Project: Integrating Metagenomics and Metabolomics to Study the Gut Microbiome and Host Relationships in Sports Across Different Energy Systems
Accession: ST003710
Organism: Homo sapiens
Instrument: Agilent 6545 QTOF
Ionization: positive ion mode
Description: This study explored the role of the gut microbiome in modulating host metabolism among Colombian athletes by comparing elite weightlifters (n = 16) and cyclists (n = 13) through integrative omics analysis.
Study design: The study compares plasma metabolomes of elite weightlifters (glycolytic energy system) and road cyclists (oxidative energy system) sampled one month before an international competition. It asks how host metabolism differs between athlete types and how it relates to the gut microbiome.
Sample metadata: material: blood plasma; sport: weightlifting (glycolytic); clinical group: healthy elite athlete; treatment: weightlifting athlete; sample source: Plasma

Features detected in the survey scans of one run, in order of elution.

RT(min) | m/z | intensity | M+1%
17.98 | 773.654 | 3.7e3 | -
17.98 | 813.547 | 3.0e3 | 57
17.98 | 148.868 | 2.8e3 | -
17.98 | 62.929 | 2.5e3 | -
17.98 | 504.345 | 2.4e3 | -
17.98 | 1034.428 | 2.2e3 | -
17.98 | 361.167 | 1.9e3 | -
17.98 | 103.955 | 1.9e3 | -
18.00 | 116.972 | 1.0e4 | -
18.00 | 57.935 | 9.3e3 | -
18.00 | 478.331 | 9.2e3 | 39
18.00 | 250.863 | 6.2e3 | -
18.00 | 84.946 | 6.2e3 | -
18.00 | 888.517 | 5.1e3 | 55
18.00 | 90.933 | 3.1e3 | -
18.00 | 811.029 | 2.8e3 | -
18.00 | 763.633 | 2.1e3 | -
18.00 | 326.789 | 2.1e3 | -
18.00 | 599.505 | 1.9e3 | -
18.02 | 252.859 | 4.9e3 | -
18.02 | 102.955 | 4.5e3 | -
18.02 | 732.613 | 2.6e3 | -
18.02 | 585.431 | 2.5e3 | -
18.02 | 192.858 | 2.3e3 | -
18.02 | 595.494 | 2.1e3 | -
18.02 | 719.585 | 2.1e3 | -
18.02 | 100.976 | 1.9e3 | -
18.03 | 746.595 | 8.5e3 | 46
18.03 | 115.964 | 3.7e3 | -
18.03 | 747.574 | 3.2e3 | -
18.03 | 149.875 | 3.2e3 | -
18.03 | 866.505 | 2.4e3 | -
18.03 | 820.654 | 2.3e3 | -
18.03 | 859.499 | 2.2e3 | -
18.03 | 717.594 | 2.0e3 | -
18.03 | 896.454 | 1.9e3 | -
18.03 | 922.460 | 1.8e3 | -
18.05 | 74.938 | 3.2e3 | -
18.05 | 337.167 | 2.7e3 | -
18.05 | 151.871 | 2.1e3 | -
18.05 | 756.642 | 2.1e3 | -
18.05 | 485.359 | 2.0e3 | -
18.05 | 789.549 | 1.9e3 | -
18.05 | 728.561 | 1.9e3 | -
18.05 | 755.539 | 1.7e3 | -
18.07 | 118.967 | 4.7e3 | -
18.07 | 87.937 | 4.4e3 | -
18.07 | 584.930 | 2.8e3 | -
18.07 | 86.941 | 2.7e3 | -
18.07 | 878.471 | 1.6e3 | -
18.08 | 93.956 | 3.8e3 | -
18.08 | 575.504 | 2.7e3 | -
18.08 | 899.494 | 1.8e3 | -
18.08 | 91.940 | 1.7e3 | -
18.08 | 104.953 | 1.6e3 | -
18.08 | 852.553 | 1.5e3 | -
18.08 | 82.938 | 1.3e3 | -
18.10 | 135.117 | 1.7e3 | -
18.10 | 107.086 | 1.3e3 | -
18.10 | 77.949 | 1.3e3 | -
18.12 | 864.497 | 3.4e3 | -
18.12 | 593.478 | 2.6e3 | -
18.12 | 149.059 | 2.0e3 | -
18.12 | 406.329 | 1.7e3 | -
18.12 | 850.547 | 1.6e3 | -
18.12 | 73.930 | 1.3e3 | -
18.13 | 881.490 | 4.3e3 | -
18.13 | 562.917 | 2.2e3 | 65
18.13 | 866.493 | 1.9e3 | -
18.13 | 352.340 | 1.7e3 | -
18.13 | 339.164 | 1.6e3 | -
18.13 | 139.988 | 1.4e3 | -
18.13 | 726.545 | 1.4e3 | -
18.15 | 661.530 | 2.7e3 | -
18.15 | 107.049 | 2.5e3 | -
18.15 | 77.039 | 2.1e3 | -
18.15 | 826.544 | 2.0e3 | -
18.15 | 279.093 | 1.9e3 | -
18.15 | 889.513 | 1.6e3 | -
18.15 | 869.515 | 1.3e3 | -
18.16 | 95.086 | 2.6e3 | -
18.16 | 68.982 | 2.2e3 | -
18.16 | 75.936 | 2.0e3 | -
18.16 | 617.475 | 1.9e3 | -
18.16 | 123.117 | 1.5e3 | -
18.16 | 871.512 | 1.2e3 | -
18.18 | 635.464 | 2.3e3 | -
18.18 | 147.117 | 1.5e3 | -
18.18 | 57.070 | 1.5e3 | -
18.18 | 92.948 | 1.4e3 | -
18.18 | 317.269 | 1.3e3 | -
18.18 | 114.091 | 1.3e3 | -
18.20 | 284.295 | 2.6e3 | -
18.20 | 76.943 | 2.0e3 | -
18.21 | 619.492 | 9.7e3 | 35
18.21 | 224.128 | 4.4e3 | -
18.21 | 101.948 | 2.4e3 | -
18.21 | 99.959 | 2.2e3 | -
18.21 | 253.253 | 1.5e3 | -
18.23 | 575.468 | 2.5e3 | 48
